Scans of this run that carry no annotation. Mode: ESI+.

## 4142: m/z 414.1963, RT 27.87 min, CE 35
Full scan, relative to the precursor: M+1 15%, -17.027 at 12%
132.024 : 95 / 153.135 : 66 /
199.003 : 896 / 217.007 : 314 /
228.973 : 328 / 246.920 : 86 /
257.969 : 48 / 258.804 : 209 /
265.148 : 60 / 294.790 : 708 /
378.154 : 54 / 378.875 : 72 /
396.715 : 1000

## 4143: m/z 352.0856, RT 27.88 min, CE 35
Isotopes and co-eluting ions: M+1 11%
171.974 : 143 / 189.972 : 1000

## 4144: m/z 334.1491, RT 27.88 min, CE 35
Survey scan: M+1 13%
137.040 : 662 / 190.036 : 90 /
232.063 : 107 / 262.818 : 43 /
280.982 : 1000 / 316.132 : 232

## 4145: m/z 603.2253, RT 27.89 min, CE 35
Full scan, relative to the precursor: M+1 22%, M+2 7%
248.017 : 257 / 291.353 : 247 /
363.389 : 264 / 399.789 : 286 /
452.009 : 1000 / 456.376 : 323 /
492.005 : 502 / 502.796 : 251 /
512.268 : 224 / 522.094 : 431 /
537.370 : 298 / 540.634 : 373 /
554.769 : 381 / 585.240 : 273

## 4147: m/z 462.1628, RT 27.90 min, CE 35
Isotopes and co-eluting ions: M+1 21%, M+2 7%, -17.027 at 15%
165.935 : 486 / 192.981 : 420 /
207.141 : 206 / 209.023 : 150 /
250.954 : 297 / 341.135 : 146 /
359.047 : 157 / 403.027 : 531 /
415.886 : 198 / 418.098 : 232 /
426.125 : 521 / 426.887 : 760 /
444.288 : 1000 / 445.067 : 150

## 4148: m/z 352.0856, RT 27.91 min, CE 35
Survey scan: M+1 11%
172.018 : 127 / 189.974 : 1000

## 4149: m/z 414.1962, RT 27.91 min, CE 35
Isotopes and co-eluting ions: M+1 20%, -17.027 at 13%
132.084 : 281 / 152.959 : 198 /
198.901 : 1000 / 216.998 : 264 /
229.083 : 451 / 252.046 : 227 /
293.809 : 142 / 295.079 : 433 /
311.264 : 170 / 367.956 : 214 /
378.279 : 122 / 395.306 : 530 /
396.308 : 827 / 396.968 : 292

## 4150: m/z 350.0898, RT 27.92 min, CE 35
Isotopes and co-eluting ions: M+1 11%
169.967 : 147 / 187.987 : 1000

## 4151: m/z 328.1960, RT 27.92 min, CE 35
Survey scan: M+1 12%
102.969 : 92 / 120.992 : 694 /
122.047 : 494 / 167.060 : 57 /
187.036 : 54 / 240.030 : 121 /
251.132 : 166 / 252.886 : 395 /
255.030 : 110 / 284.003 : 62 /
287.746 : 693 / 311.041 : 1000 /
312.279 : 238 / 319.766 : 187

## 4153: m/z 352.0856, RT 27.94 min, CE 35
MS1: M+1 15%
171.985 : 125 / 189.982 : 1000

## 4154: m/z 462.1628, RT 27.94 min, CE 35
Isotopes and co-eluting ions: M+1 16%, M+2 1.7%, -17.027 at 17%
166.000 : 289 / 193.082 : 279 /
207.014 : 247 / 250.827 : 491 /
299.164 : 155 / 300.175 : 118 /
402.700 : 228 / 403.389 : 120 /
408.326 : 146 / 409.010 : 149 /
424.729 : 140 / 443.297 : 209 /
444.181 : 1000 / 445.044 : 521

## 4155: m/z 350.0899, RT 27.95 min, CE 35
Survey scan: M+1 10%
169.941 : 139 / 187.949 : 1000

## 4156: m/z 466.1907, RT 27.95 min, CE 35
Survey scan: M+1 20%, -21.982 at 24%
163.154 : 644 / 250.058 : 516 /
286.194 : 458 / 286.837 : 940 /
317.073 : 748 / 335.365 : 397 /
336.914 : 739 / 391.170 : 808 /
395.222 : 748 / 408.323 : 475 /
419.778 : 476 / 422.428 : 612 /
447.704 : 1000 / 448.421 : 860

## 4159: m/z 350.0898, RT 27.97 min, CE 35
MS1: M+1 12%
169.986 : 138 / 187.996 : 1000

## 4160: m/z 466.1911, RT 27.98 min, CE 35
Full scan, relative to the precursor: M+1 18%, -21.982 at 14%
251.156 : 287 / 286.788 : 335 /
291.143 : 451 / 304.109 : 523 /
316.877 : 255 / 343.002 : 374 /
344.991 : 285 / 378.306 : 285 /
389.109 : 262 / 412.499 : 474 /
413.185 : 293 / 422.252 : 673 /
448.101 : 1000 / 457.293 : 349

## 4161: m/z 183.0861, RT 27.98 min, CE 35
128.949 : 119 / 141.847 : 94 /
146.981 : 601 / 165.009 : 1000

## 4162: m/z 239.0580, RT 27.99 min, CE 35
100.909 : 58 / 132.919 : 61 /
221.055 : 1000

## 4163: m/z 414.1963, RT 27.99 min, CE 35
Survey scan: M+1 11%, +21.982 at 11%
132.062 : 458 / 199.118 : 839 /
247.220 : 161 / 252.124 : 788 /
258.800 : 320 / 264.242 : 266 /
295.026 : 318 / 301.074 : 172 /
343.039 : 161 / 354.273 : 269 /
378.867 : 317 / 395.445 : 807 /
396.254 : 1000 / 396.897 : 583

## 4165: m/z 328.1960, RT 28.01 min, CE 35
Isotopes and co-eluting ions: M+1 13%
103.071 : 66 / 121.024 : 1000

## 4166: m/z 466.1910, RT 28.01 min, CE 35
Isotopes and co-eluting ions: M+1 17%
154.910 : 337 / 163.206 : 263 /
251.047 : 420 / 286.967 : 322 /
291.125 : 1000 / 303.952 : 391 /
335.128 : 478 / 408.152 : 273 /
412.741 : 338 / 420.223 : 257 /
422.178 : 488 / 430.286 : 321 /
447.984 : 754 / 448.775 : 424

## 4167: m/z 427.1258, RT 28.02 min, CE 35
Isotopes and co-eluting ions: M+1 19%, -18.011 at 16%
173.173 : 110 / 197.036 : 285 /
213.953 : 589 / 233.095 : 331 /
251.312 : 128 / 264.730 : 304 /
293.019 : 184 / 294.261 : 243 /
310.192 : 108 / 311.342 : 360 /
330.215 : 529 / 352.233 : 145 /
383.266 : 234 / 409.204 : 1000

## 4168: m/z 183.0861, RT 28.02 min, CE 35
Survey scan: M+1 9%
129.032 : 104 / 141.975 : 75 /
146.974 : 614 / 164.982 : 1000

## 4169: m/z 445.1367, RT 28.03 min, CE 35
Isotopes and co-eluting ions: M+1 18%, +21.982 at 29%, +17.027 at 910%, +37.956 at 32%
283.196 : 1000

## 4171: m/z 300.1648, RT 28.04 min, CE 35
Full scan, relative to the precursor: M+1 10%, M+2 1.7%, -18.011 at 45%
103.038 : 43 / 120.930 : 1000 /
137.999 : 42

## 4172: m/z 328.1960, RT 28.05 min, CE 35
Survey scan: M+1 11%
102.911 : 77 / 121.017 : 1000 /
283.060 : 42

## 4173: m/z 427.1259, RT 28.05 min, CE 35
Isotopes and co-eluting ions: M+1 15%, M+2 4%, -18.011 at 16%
173.059 : 158 / 213.166 : 657 /
214.104 : 443 / 215.200 : 236 /
247.032 : 342 / 251.072 : 131 /
265.100 : 220 / 279.011 : 176 /
294.104 : 305 / 330.235 : 1000 /
352.222 : 332 / 383.249 : 185 /
390.241 : 141 / 409.255 : 511

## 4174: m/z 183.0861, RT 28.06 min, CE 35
129.006 : 117 / 141.995 : 77 /
146.944 : 577 / 164.942 : 1000

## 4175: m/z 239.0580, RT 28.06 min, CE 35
101.032 : 51 / 132.931 : 58 /
221.002 : 1000

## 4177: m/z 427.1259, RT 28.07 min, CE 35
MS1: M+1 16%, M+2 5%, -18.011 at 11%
197.060 : 300 / 214.120 : 583 /
247.107 : 208 / 265.230 : 758 /
294.107 : 906 / 303.213 : 255 /
311.378 : 281 / 312.156 : 470 /
330.284 : 1000 / 352.173 : 699 /
362.215 : 218 / 391.049 : 259 /
408.683 : 328 / 409.430 : 916

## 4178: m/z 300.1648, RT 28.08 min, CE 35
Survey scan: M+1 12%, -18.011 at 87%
102.984 : 48 / 120.976 : 1000 /
137.973 : 55 / 281.840 : 80 /
282.741 : 611 / 286.133 : 82

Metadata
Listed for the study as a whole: Petroselinum crispum, blank sample
MS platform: LTQ-FT (Thermo Fisher Scientific)
Run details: cultivar: Paramount; treatment: greenhouse grown, 34S labeled; tissue: shoot; organism: Petroselinum crispum
Study: LC-MS analysis of parsley
Repository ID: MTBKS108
